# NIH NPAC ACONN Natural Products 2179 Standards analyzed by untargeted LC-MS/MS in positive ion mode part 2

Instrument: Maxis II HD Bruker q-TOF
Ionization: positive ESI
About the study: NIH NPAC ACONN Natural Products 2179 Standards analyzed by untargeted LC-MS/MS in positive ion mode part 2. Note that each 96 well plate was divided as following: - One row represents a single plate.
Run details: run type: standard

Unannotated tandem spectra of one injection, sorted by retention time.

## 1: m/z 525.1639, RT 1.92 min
mass & I(rel) [%] \\
185.082 & 7 \\
154.060 & 10 \\
153.054 & 100 \\
79.020 & 11 \\

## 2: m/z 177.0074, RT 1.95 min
mass & I(rel) [%] \\
146.006 & 10 \\
125.010 & 20 \\
117.997 & 11 \\
117.002 & 19 \\
116.006 & 27 \\
108.995 & 9 \\
105.011 & 12 \\
104.014 & 68 \\
97.004 & 13 \\
96.004 & 44 \\
95.009 & 100 \\
86.994 & 14 \\
86.003 & 41 \\
76.996 & 10 \\

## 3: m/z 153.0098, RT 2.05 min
mass & I(rel) [%] \\
143.967 & 10 \\
141.015 & 55 \\
140.980 & 56 \\
139.002 & 10 \\
132.015 & 13 \\
123.011 & 19 \\
121.999 & 9 \\
110.020 & 36 \\
109.011 & 23 \\
104.994 & 32 \\
101.013 & 35 \\
97.007 & 100 \\
88.992 & 8 \\
78.996 & 50 \\

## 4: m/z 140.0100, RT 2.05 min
mass & I(rel) [%] \\
125.972 & 14 \\
124.963 & 74 \\
119.012 & 44 \\
113.992 & 15 \\
110.008 & 19 \\
106.950 & 13 \\
104.976 & 20 \\
99.001 & 70 \\
97.007 & 100 \\
87.994 & 23 \\
80.952 & 23 \\
80.001 & 12 \\
78.996 & 53 \\
74.002 & 19 \\

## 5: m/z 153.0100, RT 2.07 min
mass & I(rel) [%] \\
141.986 & 29 \\
141.016 & 44 \\
140.980 & 59 \\
123.007 & 39 \\
118.016 & 22 \\
110.019 & 25 \\
109.013 & 13 \\
108.990 & 25 \\
104.994 & 14 \\
101.013 & 37 \\
97.008 & 100 \\
90.979 & 18 \\
79.020 & 19 \\
78.997 & 50 \\

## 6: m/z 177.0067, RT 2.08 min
mass & I(rel) [%] \\
147.007 & 9 \\
126.008 & 9 \\
125.010 & 13 \\
117.998 & 12 \\
117.003 & 12 \\
116.005 & 23 \\
108.994 & 8 \\
107.001 & 9 \\
105.013 & 14 \\
104.015 & 52 \\
96.004 & 31 \\
95.009 & 100 \\
86.996 & 15 \\
86.003 & 29 \\

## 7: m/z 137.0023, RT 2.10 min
mass & I(rel) [%] \\
129.005 & 4 \\
117.015 & 4 \\
116.007 & 19 \\
104.015 & 64 \\
97.003 & 8 \\
95.999 & 100 \\
95.939 & 5 \\
95.008 & 96 \\
87.999 & 7 \\
87.931 & 7 \\
86.992 & 66 \\
86.005 & 21 \\
77.988 & 36 \\
76.996 & 10 \\

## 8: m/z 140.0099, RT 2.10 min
mass & I(rel) [%] \\
131.994 & 10 \\
124.968 & 18 \\
122.978 & 8 \\
111.002 & 9 \\
110.006 & 17 \\
108.972 & 7 \\
107.963 & 6 \\
106.937 & 6 \\
99.004 & 31 \\
97.008 & 100 \\
93.982 & 11 \\
90.984 & 19 \\
86.006 & 9 \\
78.994 & 11 \\

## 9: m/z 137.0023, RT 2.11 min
mass & I(rel) [%] \\
125.012 & 9 \\
116.006 & 10 \\
104.015 & 65 \\
101.891 & 5 \\
100.991 & 7 \\
97.004 & 25 \\
95.999 & 92 \\
95.009 & 91 \\
87.999 & 5 \\
87.929 & 7 \\
86.993 & 100 \\
86.005 & 20 \\
77.988 & 41 \\
71.007 & 4 \\

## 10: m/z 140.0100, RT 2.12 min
mass & I(rel) [%] \\
129.910 & 13 \\
126.999 & 8 \\
124.965 & 21 \\
122.971 & 18 \\
117.014 & 19 \\
110.010 & 12 \\
109.961 & 9 \\
101.992 & 12 \\
99.002 & 23 \\
97.006 & 100 \\
88.993 & 16 \\
80.996 & 21 \\
79.022 & 8 \\
78.997 & 30 \\

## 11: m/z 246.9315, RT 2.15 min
mass & I(rel) [%] \\
204.940 & 19 \\
189.919 & 26 \\
187.001 & 43 \\
186.928 & 84 \\
171.905 & 90 \\
168.992 & 33 \\
168.917 & 31 \\
159.008 & 100 \\
153.895 & 47 \\
143.984 & 35 \\
143.011 & 49 \\
140.999 & 11 \\
125.001 & 34 \\
90.903 & 20 \\

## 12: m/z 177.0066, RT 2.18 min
mass & I(rel) [%] \\
147.006 & 8 \\
146.007 & 10 \\
127.006 & 10 \\
125.011 & 14 \\
117.999 & 8 \\
117.005 & 17 \\
116.006 & 27 \\
107.000 & 10 \\
105.012 & 18 \\
104.014 & 43 \\
96.006 & 40 \\
95.009 & 100 \\
86.997 & 12 \\
86.003 & 24 \\

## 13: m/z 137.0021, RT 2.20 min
mass & I(rel) [%] \\
125.009 & 9 \\
116.006 & 9 \\
107.992 & 10 \\
107.001 & 6 \\
104.014 & 74 \\
97.003 & 12 \\
95.998 & 86 \\
95.009 & 100 \\
87.997 & 12 \\
87.933 & 8 \\
86.993 & 91 \\
86.003 & 17 \\
77.988 & 33 \\
74.091 & 7 \\

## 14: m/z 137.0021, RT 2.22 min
mass & I(rel) [%] \\
125.008 & 12 \\
116.005 & 26 \\
108.007 & 9 \\
107.991 & 9 \\
104.014 & 66 \\
99.006 & 10 \\
97.001 & 17 \\
95.998 & 76 \\
95.009 & 100 \\
94.981 & 8 \\
87.994 & 7 \\
86.993 & 93 \\
86.003 & 76 \\
77.985 & 28 \\

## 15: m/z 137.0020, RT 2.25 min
mass & I(rel) [%] \\
125.011 & 8 \\
116.006 & 13 \\
108.012 & 6 \\
107.003 & 6 \\
104.014 & 46 \\
99.006 & 5 \\
95.997 & 81 \\
95.009 & 100 \\
87.993 & 12 \\
86.992 & 74 \\
86.003 & 24 \\
79.022 & 5 \\
77.987 & 16 \\
76.999 & 9 \\

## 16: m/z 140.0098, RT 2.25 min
mass & I(rel) [%] \\
134.967 & 8 \\
129.967 & 9 \\
127.950 & 7 \\
125.003 & 6 \\
124.965 & 26 \\
122.969 & 16 \\
117.017 & 30 \\
104.961 & 13 \\
99.003 & 46 \\
97.007 & 100 \\
90.987 & 11 \\
81.018 & 7 \\
80.990 & 11 \\
70.977 & 12 \\

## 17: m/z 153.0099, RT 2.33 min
mass & I(rel) [%] \\
141.985 & 16 \\
141.017 & 16 \\
140.980 & 22 \\
138.999 & 5 \\
132.017 & 6 \\
126.998 & 6 \\
123.007 & 10 \\
110.018 & 15 \\
109.012 & 12 \\
104.995 & 13 \\
101.013 & 28 \\
97.008 & 100 \\
78.996 & 28 \\
74.930 & 5 \\

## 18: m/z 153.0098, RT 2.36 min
mass & I(rel) [%] \\
141.988 & 16 \\
141.015 & 35 \\
140.980 & 23 \\
139.002 & 13 \\
123.009 & 36 \\
118.017 & 19 \\
110.020 & 18 \\
108.990 & 13 \\
104.993 & 10 \\
104.959 & 10 \\
101.014 & 30 \\
97.007 & 100 \\
88.992 & 18 \\
78.997 & 30 \\

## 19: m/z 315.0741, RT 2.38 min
mass & I(rel) [%] \\
283.049 & 31 \\
265.039 & 26 \\
257.033 & 9 \\
255.057 & 10 \\
247.035 & 10 \\
217.046 & 13 \\
181.015 & 12 \\
166.058 & 13 \\
165.055 & 100 \\
165.024 & 10 \\
150.027 & 11 \\
134.982 & 15 \\
123.044 & 12 \\
122.036 & 21 \\

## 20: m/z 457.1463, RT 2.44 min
mass & I(rel) [%] \\
457.149 & 55 \\
439.137 & 6 \\
397.241 & 15 \\
372.114 & 15 \\
371.111 & 100 \\
371.010 & 5 \\
205.051 & 11 \\
165.058 & 14 \\

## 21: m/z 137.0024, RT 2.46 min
mass & I(rel) [%] \\
125.010 & 13 \\
116.006 & 12 \\
107.001 & 5 \\
105.004 & 4 \\
104.014 & 43 \\
97.003 & 22 \\
95.998 & 54 \\
95.010 & 100 \\
86.992 & 65 \\
86.003 & 28 \\
77.986 & 22 \\
76.998 & 8 \\

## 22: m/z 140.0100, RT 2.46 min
mass & I(rel) [%] \\
125.000 & 21 \\
124.964 & 17 \\
117.015 & 34 \\
110.012 & 16 \\
104.958 & 15 \\
101.993 & 17 \\
99.004 & 78 \\
97.008 & 100 \\
95.997 & 13 \\
94.030 & 15 \\
86.005 & 20 \\
80.992 & 13 \\
79.021 & 37 \\
78.996 & 43 \\

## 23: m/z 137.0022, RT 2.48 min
mass & I(rel) [%] \\
125.012 & 8 \\
120.965 & 6 \\
118.997 & 4 \\
116.005 & 12 \\
104.013 & 87 \\
102.947 & 4 \\
95.998 & 100 \\
95.008 & 89 \\
86.992 & 80 \\
86.076 & 6 \\
86.004 & 19 \\
79.019 & 8 \\
78.013 & 5 \\
77.986 & 17 \\

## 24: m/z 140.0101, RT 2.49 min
mass & I(rel) [%] \\
125.976 & 31 \\
124.963 & 71 \\
117.013 & 38 \\
110.009 & 51 \\
109.990 & 14 \\
109.011 & 12 \\
108.967 & 13 \\
106.007 & 22 \\
101.997 & 29 \\
99.004 & 100 \\
97.995 & 14 \\
97.008 & 77 \\
80.992 & 13 \\
78.998 & 31 \\

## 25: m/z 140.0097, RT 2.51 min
mass & I(rel) [%] \\
131.998 & 8 \\
125.954 & 9 \\
125.007 & 16 \\
124.963 & 18 \\
117.014 & 10 \\
115.020 & 14 \\
109.012 & 13 \\
104.957 & 14 \\
99.002 & 100 \\
97.008 & 78 \\
95.995 & 15 \\
93.984 & 8 \\
92.982 & 12 \\
78.995 & 46 \\

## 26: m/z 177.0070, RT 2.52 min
mass & I(rel) [%] \\
147.007 & 7 \\
126.011 & 7 \\
125.011 & 14 \\
118.001 & 6 \\
117.003 & 11 \\
116.005 & 15 \\
104.014 & 44 \\
97.004 & 13 \\
96.005 & 37 \\
95.009 & 100 \\
91.054 & 6 \\
86.996 & 18 \\
86.003 & 34 \\
77.990 & 8 \\

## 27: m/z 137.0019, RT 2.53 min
mass & I(rel) [%] \\
118.992 & 5 \\
116.006 & 17 \\
104.014 & 68 \\
102.948 & 6 \\
100.942 & 5 \\
95.998 & 67 \\
95.009 & 100 \\
87.996 & 5 \\
87.928 & 12 \\
86.993 & 74 \\
86.004 & 20 \\
78.995 & 7 \\
77.988 & 30 \\
76.996 & 11 \\

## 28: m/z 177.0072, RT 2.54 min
mass & I(rel) [%] \\
147.006 & 5 \\
125.011 & 13 \\
118.001 & 4 \\
117.003 & 20 \\
116.005 & 32 \\
108.994 & 7 \\
105.015 & 9 \\
104.014 & 43 \\
97.004 & 8 \\
96.008 & 26 \\
95.009 & 100 \\
87.997 & 5 \\
86.998 & 14 \\
86.003 & 28 \\

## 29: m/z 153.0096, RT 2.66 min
mass & I(rel) [%] \\
150.967 & 8 \\
143.961 & 8 \\
141.988 & 18 \\
141.014 & 15 \\
123.008 & 30 \\
110.017 & 28 \\
109.009 & 7 \\
104.994 & 11 \\
101.013 & 13 \\
97.008 & 100 \\
90.978 & 8 \\
79.021 & 14 \\
78.996 & 31 \\
77.900 & 7 \\

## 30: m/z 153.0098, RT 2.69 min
mass & I(rel) [%] \\
141.989 & 9 \\
141.017 & 27 \\
140.980 & 27 \\
123.007 & 26 \\
118.017 & 19 \\
110.020 & 20 \\
109.010 & 14 \\
108.992 & 16 \\
106.975 & 10 \\
101.014 & 31 \\
97.008 & 100 \\
90.943 & 11 \\
88.991 & 14 \\
78.997 & 17 \\

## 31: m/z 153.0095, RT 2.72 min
mass & I(rel) [%] \\
141.986 & 25 \\
141.016 & 70 \\
140.981 & 51 \\
139.002 & 25 \\
122.971 & 18 \\
118.013 & 17 \\
110.019 & 17 \\
109.009 & 16 \\
104.992 & 12 \\
101.014 & 14 \\
97.006 & 100 \\
89.903 & 10 \\
79.018 & 12 \\
78.996 & 61 \\

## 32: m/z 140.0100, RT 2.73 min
mass & I(rel) [%] \\
125.008 & 18 \\
124.972 & 24 \\
119.013 & 22 \\
108.998 & 27 \\
108.889 & 15 \\
106.009 & 19 \\
104.958 & 17 \\
99.005 & 57 \\
97.006 & 100 \\
96.955 & 18 \\
88.994 & 27 \\
80.989 & 21 \\
79.022 & 51 \\
78.997 & 23 \\

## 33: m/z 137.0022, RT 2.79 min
mass & I(rel) [%] \\
118.944 & 4 \\
116.006 & 20 \\
104.013 & 38 \\
97.000 & 5 \\
95.998 & 76 \\
95.009 & 100 \\
86.993 & 68 \\
86.003 & 17 \\
77.986 & 22 \\
76.998 & 10 \\
71.006 & 5 \\

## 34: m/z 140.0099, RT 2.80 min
mass & I(rel) [%] \\
128.997 & 18 \\
125.969 & 16 \\
124.991 & 27 \\
124.963 & 62 \\
122.958 & 36 \\
120.001 & 34 \\
117.015 & 22 \\
115.019 & 22 \\
110.010 & 44 \\
101.081 & 20 \\
99.004 & 100 \\
97.004 & 33 \\
93.985 & 10 \\
79.020 & 27 \\

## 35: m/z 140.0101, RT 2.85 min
mass & I(rel) [%] \\
125.967 & 15 \\
125.002 & 19 \\
124.967 & 38 \\
117.002 & 15 \\
115.016 & 29 \\
107.025 & 16 \\
100.999 & 15 \\
99.003 & 100 \\
97.008 & 51 \\
88.992 & 30 \\
87.993 & 19 \\
86.991 & 27 \\
80.992 & 17 \\
78.999 & 28 \\

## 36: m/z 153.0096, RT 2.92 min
mass & I(rel) [%] \\
143.983 & 9 \\
139.012 & 19 \\
132.014 & 15 \\
124.986 & 20 \\
123.006 & 13 \\
118.017 & 10 \\
109.014 & 16 \\
104.996 & 36 \\
101.015 & 22 \\
97.008 & 100 \\
90.980 & 26 \\
88.992 & 9 \\
78.996 & 15 \\
75.023 & 14 \\

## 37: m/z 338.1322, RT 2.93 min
mass & I(rel) [%] \\
301.217 & 38 \\
299.121 & 13 \\
269.121 & 28 \\
260.119 & 16 \\
217.122 & 14 \\
205.122 & 37 \\
188.096 & 12 \\
177.006 & 44 \\
158.998 & 55 \\
134.997 & 46 \\
133.102 & 23 \\
119.085 & 17 \\
116.987 & 63 \\
98.975 & 100 \\

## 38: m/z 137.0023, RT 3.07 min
mass & I(rel) [%] \\
125.008 & 5 \\
120.965 & 6 \\
118.003 & 5 \\
116.006 & 17 \\
104.013 & 35 \\
97.003 & 11 \\
95.998 & 81 \\
95.010 & 100 \\
87.998 & 5 \\
87.928 & 5 \\
86.993 & 71 \\
86.004 & 19 \\
77.988 & 29 \\
74.015 & 6 \\

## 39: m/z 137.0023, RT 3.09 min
mass & I(rel) [%] \\
116.005 & 11 \\
113.019 & 5 \\
108.010 & 6 \\
104.013 & 37 \\
102.953 & 8 \\
101.996 & 4 \\
97.996 & 4 \\
97.000 & 6 \\
95.998 & 92 \\
95.008 & 100 \\
86.993 & 85 \\
86.004 & 31 \\
77.987 & 18 \\
76.998 & 10 \\

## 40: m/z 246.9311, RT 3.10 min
mass & I(rel) [%] \\
189.913 & 14 \\
187.000 & 24 \\
186.930 & 100 \\
171.904 & 58 \\
168.991 & 15 \\
168.917 & 42 \\
159.007 & 54 \\
153.894 & 33 \\
143.982 & 26 \\
143.012 & 23 \\
140.998 & 7 \\
125.002 & 7 \\
108.914 & 8 \\
90.904 & 11 \\

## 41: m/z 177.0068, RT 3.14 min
mass & I(rel) [%] \\
147.006 & 8 \\
126.009 & 8 \\
125.011 & 12 \\
117.004 & 15 \\
116.006 & 22 \\
108.996 & 9 \\
105.012 & 9 \\
104.014 & 47 \\
97.002 & 9 \\
96.005 & 28 \\
95.009 & 100 \\
86.994 & 16 \\
86.003 & 22 \\
76.999 & 12 \\

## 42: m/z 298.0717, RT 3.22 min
mass & I(rel) [%] \\
293.070 & 29 \\
275.059 & 11 \\
267.057 & 7 \\
239.026 & 8 \\
235.030 & 6 \\
231.058 & 17 \\
219.101 & 8 \\
201.090 & 7 \\
192.961 & 7 \\
166.056 & 9 \\
165.055 & 100 \\
158.070 & 5 \\
152.988 & 13 \\
122.034 & 6 \\

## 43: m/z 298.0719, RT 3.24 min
mass & I(rel) [%] \\
293.072 & 19 \\
275.058 & 16 \\
265.074 & 9 \\
255.046 & 8 \\
251.059 & 9 \\
249.050 & 8 \\
233.050 & 8 \\
225.044 & 13 \\
223.030 & 7 \\
199.031 & 8 \\
191.110 & 8 \\
165.056 & 100 \\
134.979 & 12 \\
122.037 & 19 \\

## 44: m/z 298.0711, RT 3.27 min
mass & I(rel) [%] \\
275.057 & 22 \\
252.066 & 13 \\
231.084 & 14 \\
229.062 & 14 \\
195.032 & 12 \\
192.962 & 40 \\
177.995 & 15 \\
174.952 & 17 \\
165.056 & 100 \\
161.007 & 27 \\
150.035 & 21 \\
148.940 & 12 \\
135.928 & 11 \\
98.976 & 21 \\

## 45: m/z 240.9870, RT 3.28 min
mass & I(rel) [%] \\
198.996 & 16 \\
184.982 & 15 \\
182.977 & 13 \\
180.984 & 44 \\
170.998 & 10 \\
162.976 & 55 \\
157.006 & 12 \\
155.079 & 9 \\
143.005 & 10 \\
138.994 & 10 \\
117.069 & 13 \\
102.968 & 43 \\
100.937 & 11 \\
84.958 & 100 \\

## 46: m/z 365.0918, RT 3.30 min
mass & I(rel) [%] \\
329.108 & 14 \\
319.123 & 8 \\
305.087 & 10 \\
303.094 & 8 \\
296.081 & 24 \\
293.112 & 8 \\
243.055 & 14 \\
241.048 & 9 \\
205.048 & 9 \\
197.051 & 8 \\
171.001 & 13 \\
152.989 & 10 \\
134.979 & 14 \\
79.020 & 100 \\

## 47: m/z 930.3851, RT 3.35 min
mass & I(rel) [%] \\
576.225 & 18 \\
574.221 & 17 \\
573.305 & 21 \\
457.187 & 100 \\
439.175 & 54 \\
395.173 & 28 \\
393.175 & 19 \\
379.150 & 62 \\
376.142 & 41 \\
339.160 & 28 \\
321.148 & 24 \\
267.099 & 15 \\
261.118 & 15 \\
169.099 & 19 \\

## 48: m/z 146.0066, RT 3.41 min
mass & I(rel) [%] \\
134.920 & 67 \\
118.905 & 21 \\
116.910 & 20 \\
109.959 & 12 \\
107.976 & 19 \\
107.953 & 15 \\
104.014 & 56 \\
95.999 & 36 \\
95.009 & 100 \\
90.948 & 23 \\
88.968 & 17 \\
81.017 & 13 \\
79.026 & 17 \\
72.936 & 30 \\

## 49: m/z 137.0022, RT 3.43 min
mass & I(rel) [%] \\
125.011 & 6 \\
116.003 & 5 \\
104.015 & 41 \\
102.952 & 12 \\
97.003 & 7 \\
95.998 & 65 \\
95.010 & 100 \\
90.927 & 4 \\
87.998 & 6 \\
87.928 & 7 \\
86.993 & 79 \\
86.003 & 19 \\
77.988 & 12 \\

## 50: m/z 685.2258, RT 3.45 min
mass & I(rel) [%] \\
685.231 & 100 \\
668.222 & 14 \\
667.221 & 43 \\
650.216 & 4 \\
649.211 & 13 \\
610.179 & 6 \\
609.176 & 25 \\
607.163 & 3 \\
594.151 & 3 \\
505.118 & 3 \\
343.083 & 5 \\
331.083 & 5 \\
267.103 & 5 \\
151.040 & 7 \\

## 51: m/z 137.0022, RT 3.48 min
mass & I(rel) [%] \\
125.010 & 9 \\
118.995 & 6 \\
116.005 & 17 \\
106.999 & 6 \\
104.012 & 47 \\
102.950 & 6 \\
95.999 & 100 \\
95.009 & 100 \\
92.888 & 5 \\
86.992 & 71 \\
86.969 & 7 \\
86.003 & 27 \\
77.988 & 29 \\
73.979 & 5 \\

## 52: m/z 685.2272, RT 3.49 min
mass & I(rel) [%] \\
685.230 & 100 \\
668.223 & 18 \\
667.219 & 44 \\
650.224 & 6 \\
649.299 & 5 \\
649.206 & 12 \\
610.181 & 9 \\
609.176 & 22 \\
594.162 & 7 \\
565.158 & 8 \\
433.115 & 7 \\
355.080 & 5 \\
257.047 & 5 \\
204.076 & 5 \\

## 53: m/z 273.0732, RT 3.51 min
mass & I(rel) [%] \\
233.049 & 23 \\
194.990 & 29 \\
185.007 & 25 \\
167.084 & 13 \\
157.013 & 32 \\
151.958 & 14 \\
141.073 & 14 \\
134.978 & 29 \\
129.068 & 21 \\
128.062 & 20 \\
108.956 & 18 \\
105.071 & 26 \\
91.055 & 100 \\
79.021 & 52 \\

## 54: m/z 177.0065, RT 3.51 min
mass & I(rel) [%] \\
147.005 & 10 \\
126.010 & 10 \\
125.010 & 12 \\
118.000 & 8 \\
117.004 & 13 \\
116.005 & 32 \\
108.000 & 7 \\
105.012 & 11 \\
104.014 & 45 \\
97.004 & 10 \\
96.004 & 39 \\
95.009 & 100 \\
86.993 & 9 \\
86.003 & 19 \\

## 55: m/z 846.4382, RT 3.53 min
mass & I(rel) [%] \\
432.239 & 5 \\
416.216 & 17 \\
415.211 & 47 \\
281.140 & 11 \\
165.053 & 8 \\
135.081 & 57 \\
129.054 & 5 \\
120.089 & 15 \\
119.086 & 100 \\
107.085 & 15 \\
99.047 & 4 \\

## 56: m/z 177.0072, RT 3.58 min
mass & I(rel) [%] \\
147.008 & 8 \\
126.009 & 8 \\
125.011 & 8 \\
118.001 & 10 \\
117.003 & 21 \\
116.006 & 31 \\
105.013 & 13 \\
104.014 & 50 \\
97.003 & 7 \\
96.006 & 20 \\
95.009 & 100 \\
87.994 & 9 \\
86.999 & 17 \\
86.004 & 22 \\

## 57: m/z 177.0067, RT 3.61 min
mass & I(rel) [%] \\
147.006 & 9 \\
126.009 & 10 \\
125.011 & 15 \\
118.001 & 15 \\
117.004 & 23 \\
116.005 & 43 \\
108.996 & 11 \\
105.012 & 9 \\
104.014 & 68 \\
96.007 & 30 \\
95.009 & 100 \\
91.053 & 9 \\
86.996 & 18 \\
86.003 & 29 \\

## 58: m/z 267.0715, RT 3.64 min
mass & I(rel) [%] \\
265.143 & 23 \\
251.026 & 24 \\
243.101 & 20 \\
215.075 & 52 \\
210.046 & 29 \\
207.079 & 23 \\
189.066 & 32 \\
182.070 & 23 \\
171.000 & 43 \\
152.989 & 30 \\
134.978 & 100 \\
133.070 & 20 \\
131.048 & 30 \\
103.053 & 28 \\

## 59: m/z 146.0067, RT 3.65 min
mass & I(rel) [%] \\
134.917 & 50 \\
116.008 & 20 \\
108.956 & 12 \\
99.007 & 18 \\
95.999 & 45 \\
95.010 & 78 \\
90.947 & 37 \\
88.915 & 13 \\
86.993 & 100 \\
86.003 & 17 \\
77.986 & 22 \\
76.998 & 33 \\
72.937 & 22 \\
70.957 & 24 \\

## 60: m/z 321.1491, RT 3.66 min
mass & I(rel) [%] \\
321.150 & 100 \\
291.102 & 22 \\
273.093 & 15 \\
267.103 & 28 \\
243.101 & 28 \\
215.107 & 15 \\
215.070 & 34 \\
211.077 & 17 \\
200.044 & 17 \\
187.075 & 33 \\
183.079 & 13 \\
155.088 & 14 \\
102.967 & 12 \\
91.054 & 20 \\

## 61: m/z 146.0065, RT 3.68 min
mass & I(rel) [%] \\
136.916 & 22 \\
134.919 & 26 \\
132.933 & 12 \\
116.005 & 20 \\
108.958 & 25 \\
104.008 & 27 \\
96.002 & 35 \\
95.010 & 100 \\
90.947 & 26 \\
87.996 & 11 \\
86.991 & 18 \\
84.095 & 12 \\
72.937 & 23 \\
70.956 & 18 \\

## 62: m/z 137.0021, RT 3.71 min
mass & I(rel) [%] \\
119.000 & 4 \\
116.006 & 12 \\
104.014 & 42 \\
100.992 & 4 \\
97.001 & 8 \\
95.998 & 60 \\
95.009 & 100 \\
86.993 & 52 \\
86.003 & 13 \\
80.012 & 6 \\
77.986 & 14 \\
77.000 & 8 \\

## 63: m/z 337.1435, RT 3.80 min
mass & I(rel) [%] \\
337.146 & 100 \\
267.103 & 53 \\
241.094 & 38 \\
231.060 & 61 \\
228.036 & 23 \\
215.985 & 25 \\
203.070 & 32 \\
202.098 & 36 \\
199.972 & 21 \\
187.078 & 26 \\
155.980 & 39 \\
137.968 & 34 \\
119.961 & 39 \\
101.948 & 71 \\

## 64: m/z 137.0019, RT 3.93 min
mass & I(rel) [%] \\
125.011 & 27 \\
120.964 & 13 \\
104.015 & 51 \\
97.003 & 44 \\
95.999 & 100 \\
95.008 & 83 \\
87.928 & 14 \\
87.102 & 8 \\
86.994 & 52 \\
86.107 & 7 \\
86.004 & 36 \\
77.987 & 21 \\
72.937 & 6 \\
71.008 & 9 \\

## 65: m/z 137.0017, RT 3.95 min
mass & I(rel) [%] \\
125.013 & 13 \\
118.948 & 8 \\
116.995 & 7 \\
116.004 & 7 \\
104.015 & 65 \\
102.996 & 6 \\
95.997 & 100 \\
95.008 & 94 \\
87.929 & 6 \\
87.026 & 7 \\
86.992 & 27 \\
86.003 & 18 \\
77.989 & 48 \\
71.007 & 6 \\

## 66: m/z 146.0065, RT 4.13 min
mass & I(rel) [%] \\
136.917 & 25 \\
117.974 & 16 \\
108.959 & 16 \\
107.948 & 15 \\
104.014 & 25 \\
100.932 & 15 \\
99.004 & 12 \\
95.996 & 32 \\
95.008 & 100 \\
92.952 & 13 \\
86.993 & 71 \\
86.117 & 12 \\
86.007 & 48 \\
72.938 & 25 \\

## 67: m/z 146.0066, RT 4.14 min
mass & I(rel) [%] \\
138.935 & 11 \\
133.951 & 10 \\
117.973 & 11 \\
109.015 & 19 \\
108.960 & 20 \\
104.015 & 67 \\
95.998 & 67 \\
95.008 & 100 \\
90.947 & 18 \\
89.919 & 11 \\
87.992 & 11 \\
86.994 & 30 \\
86.004 & 26 \\
76.999 & 19 \\

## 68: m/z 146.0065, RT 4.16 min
mass & I(rel) [%] \\
136.931 & 22 \\
134.921 & 24 \\
110.940 & 18 \\
108.957 & 41 \\
104.013 & 50 \\
102.952 & 20 \\
95.998 & 53 \\
95.010 & 100 \\
91.951 & 42 \\
87.994 & 39 \\
86.989 & 44 \\
86.002 & 31 \\
74.937 & 23 \\
71.929 & 41 \\

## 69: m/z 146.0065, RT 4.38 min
mass & I(rel) [%] \\
136.919 & 38 \\
133.955 & 39 \\
118.909 & 64 \\
115.996 & 45 \\
108.956 & 23 \\
106.927 & 26 \\
105.001 & 43 \\
104.085 & 26 \\
102.952 & 37 \\
95.008 & 67 \\
90.915 & 28 \\
86.991 & 48 \\
86.002 & 100 \\
72.937 & 27 \\

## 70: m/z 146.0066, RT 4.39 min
mass & I(rel) [%] \\
136.926 & 11 \\
135.939 & 13 \\
116.914 & 11 \\
113.019 & 14 \\
104.015 & 22 \\
96.000 & 16 \\
95.009 & 100 \\
86.996 & 37 \\
73.930 & 16 \\

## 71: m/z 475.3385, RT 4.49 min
mass & I(rel) [%] \\
475.340 & 100 \\
458.337 & 4 \\
457.336 & 15 \\
399.831 & 2 \\
267.279 & 1 \\
177.054 & 21 \\
149.061 & 3 \\
146.038 & 2 \\
145.029 & 9 \\
123.115 & 1 \\
119.085 & 1 \\
117.034 & 7 \\
107.084 & 1 \\
95.085 & 2 \\

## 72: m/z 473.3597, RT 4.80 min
mass & I(rel) [%] \\
473.362 & 100 \\
409.195 & 2 \\
381.199 & 2 \\
348.260 & 7 \\
347.254 & 39 \\
330.250 & 3 \\
329.244 & 24 \\
153.128 & 2 \\
119.088 & 2 \\

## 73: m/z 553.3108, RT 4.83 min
mass & I(rel) [%] \\
475.297 & 33 \\
420.239 & 7 \\
419.236 & 49 \\
364.174 & 9 \\
363.173 & 88 \\
308.112 & 10 \\
307.111 & 65 \\
252.051 & 13 \\
251.046 & 100 \\
147.116 & 5 \\
79.021 & 10 \\

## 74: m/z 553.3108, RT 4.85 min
mass & I(rel) [%] \\
476.302 & 5 \\
475.297 & 24 \\
420.238 & 17 \\
419.236 & 60 \\
419.193 & 6 \\
364.174 & 5 \\
363.174 & 95 \\
308.112 & 5 \\
307.109 & 52 \\
252.053 & 13 \\
251.048 & 100 \\
225.047 & 7 \\
79.018 & 8 \\

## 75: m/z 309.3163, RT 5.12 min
mass & I(rel) [%] \\
309.317 & 100 \\
291.121 & 4 \\
275.161 & 10 \\
241.885 & 5 \\
239.239 & 14 \\
218.873 & 19 \\
146.098 & 11 \\
133.099 & 6 \\
130.062 & 7 \\
124.935 & 7 \\
109.104 & 7 \\
95.083 & 27 \\
81.070 & 23 \\

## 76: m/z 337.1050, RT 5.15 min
mass & I(rel) [%] \\
337.107 & 100 \\
328.871 & 15 \\
308.865 & 10 \\
296.280 & 14 \\
236.883 & 8 \\
231.894 & 11 \\
198.953 & 10 \\
192.961 & 10 \\
175.038 & 11 \\
165.106 & 8 \\
148.087 & 15 \\
134.098 & 12 \\
126.130 & 9 \\
107.074 & 12 \\

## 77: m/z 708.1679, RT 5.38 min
mass & I(rel) [%] \\
708.174 & 100 \\
703.478 & 1 \\
547.322 & 2 \\
508.106 & 1 \\
358.074 & 1 \\
344.946 & 1 \\
308.115 & 1 \\
302.060 & 2 \\
301.059 & 4 \\
247.022 & 1 \\
236.150 & 1 \\
163.112 & 1 \\
132.992 & 2 \\
118.969 & 1 \\

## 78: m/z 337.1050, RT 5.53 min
mass & I(rel) [%] \\
337.106 & 100 \\
309.178 & 9 \\
300.884 & 7 \\
240.153 & 6 \\
231.141 & 8 \\
217.941 & 7 \\
212.954 & 6 \\
204.881 & 6 \\
191.002 & 5 \\
175.009 & 8 \\
152.932 & 5 \\
151.075 & 7 \\
97.101 & 7 \\
93.952 & 8 \\

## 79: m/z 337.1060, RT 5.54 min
mass & I(rel) [%] \\
337.105 & 100 \\
335.158 & 7 \\
288.900 & 7 \\
273.977 & 8 \\
265.102 & 7 \\
188.973 & 7 \\
164.090 & 10 \\
155.938 & 12 \\
152.959 & 7 \\
135.115 & 6 \\
105.035 & 10 \\
95.083 & 7 \\
85.065 & 7 \\
71.085 & 10 \\

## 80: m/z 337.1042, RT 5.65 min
mass & I(rel) [%] \\
337.106 & 100 \\
294.100 & 14 \\
288.913 & 12 \\
241.121 & 9 \\
206.052 & 8 \\
200.956 & 8 \\
184.937 & 9 \\
184.891 & 8 \\
159.077 & 10 \\
151.983 & 15 \\
93.956 & 11 \\
86.061 & 12 \\
83.047 & 14 \\
82.946 & 8 \\

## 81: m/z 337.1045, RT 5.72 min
mass & I(rel) [%] \\
337.106 & 100 \\
268.260 & 9 \\
268.114 & 11 \\
223.869 & 12 \\
221.087 & 12 \\
176.856 & 10 \\
170.960 & 11 \\
137.131 & 9 \\
134.963 & 11 \\
132.932 & 9 \\
117.963 & 9 \\
111.119 & 11 \\
104.914 & 17 \\
71.086 & 13 \\

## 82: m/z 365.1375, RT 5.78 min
mass & I(rel) [%] \\
365.135 & 100 \\
317.981 & 5 \\
300.879 & 13 \\
274.896 & 5 \\
266.160 & 5 \\
259.878 & 5 \\
244.061 & 5 \\
194.850 & 5 \\
193.877 & 7 \\
193.046 & 6 \\
191.999 & 5 \\
155.956 & 18 \\
140.925 & 6 \\
137.927 & 6 \\

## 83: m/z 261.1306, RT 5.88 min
mass & I(rel) [%] \\
261.132 & 100 \\
237.947 & 7 \\
219.087 & 9 \\
192.962 & 17 \\
189.087 & 7 \\
182.947 & 8 \\
172.958 & 8 \\
170.998 & 20 \\
164.954 & 8 \\
152.987 & 10 \\
133.105 & 7 \\
132.040 & 7 \\
119.087 & 6 \\
107.928 & 8 \\

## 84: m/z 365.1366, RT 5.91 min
mass & I(rel) [%] \\
365.138 & 100 \\
344.857 & 8 \\
342.964 & 11 \\
300.875 & 10 \\
245.006 & 8 \\
184.889 & 12 \\
176.982 & 8 \\
158.936 & 14 \\
155.954 & 14 \\
149.922 & 7 \\
129.054 & 8 \\
116.971 & 10 \\
86.099 & 7 \\
79.020 & 7 \\

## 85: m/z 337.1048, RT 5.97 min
mass & I(rel) [%] \\
337.102 & 100 \\
317.214 & 9 \\
297.145 & 13 \\
276.961 & 9 \\
258.957 & 7 \\
242.983 & 10 \\
213.043 & 9 \\
212.950 & 7 \\
198.953 & 8 \\
182.956 & 15 \\
182.938 & 9 \\
172.958 & 9 \\
154.942 & 13 \\
120.080 & 10 \\

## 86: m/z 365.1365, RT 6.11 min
mass & I(rel) [%] \\
365.135 & 100 \\
336.996 & 6 \\
306.108 & 7 \\
300.870 & 7 \\
300.848 & 5 \\
291.890 & 5 \\
276.877 & 5 \\
232.870 & 5 \\
218.881 & 6 \\
209.079 & 6 \\
184.889 & 5 \\
162.050 & 8 \\
159.940 & 5 \\
158.961 & 6 \\

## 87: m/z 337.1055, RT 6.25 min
mass & I(rel) [%] \\
337.106 & 100 \\
289.880 & 10 \\
280.264 & 8 \\
259.124 & 16 \\
258.954 & 22 \\
180.995 & 9 \\
170.958 & 9 \\
155.989 & 8 \\
153.987 & 16 \\
152.952 & 11 \\
136.960 & 13 \\
124.937 & 9 \\
122.921 & 8 \\
79.021 & 9 \\

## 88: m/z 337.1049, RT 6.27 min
mass & I(rel) [%] \\
337.107 & 100 \\
296.347 & 18 \\
276.984 & 10 \\
271.068 & 12 \\
230.964 & 11 \\
223.111 & 10 \\
222.958 & 13 \\
170.962 & 23 \\
154.964 & 21 \\
131.059 & 12 \\
131.000 & 10 \\
120.988 & 11 \\
90.976 & 8 \\
79.016 & 9 \\

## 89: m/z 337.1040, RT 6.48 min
mass & I(rel) [%] \\
337.103 & 100 \\
224.888 & 11 \\
218.940 & 18 \\
212.960 & 12 \\
199.964 & 18 \\
170.970 & 12 \\
155.992 & 18 \\
155.957 & 13 \\
154.968 & 21 \\
153.967 & 22 \\
152.952 & 25 \\
104.908 & 13 \\
80.944 & 11 \\
71.087 & 12 \\

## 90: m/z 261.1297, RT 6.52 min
mass & I(rel) [%] \\
261.131 & 100 \\
238.875 & 6 \\
228.897 & 7 \\
194.012 & 5 \\
190.981 & 5 \\
189.007 & 6 \\
182.959 & 6 \\
172.957 & 10 \\
170.994 & 17 \\
156.963 & 14 \\
154.947 & 7 \\
135.092 & 5 \\
135.067 & 8 \\
79.021 & 9 \\

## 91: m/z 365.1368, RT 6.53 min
mass & I(rel) [%] \\
365.133 & 100 \\
311.974 & 6 \\
300.875 & 15 \\
272.885 & 11 \\
252.873 & 5 \\
251.013 & 11 \\
243.857 & 7 \\
230.989 & 6 \\
203.042 & 6 \\
191.165 & 5 \\
184.884 & 6 \\
105.034 & 6 \\
80.947 & 8 \\
70.055 & 7 \\
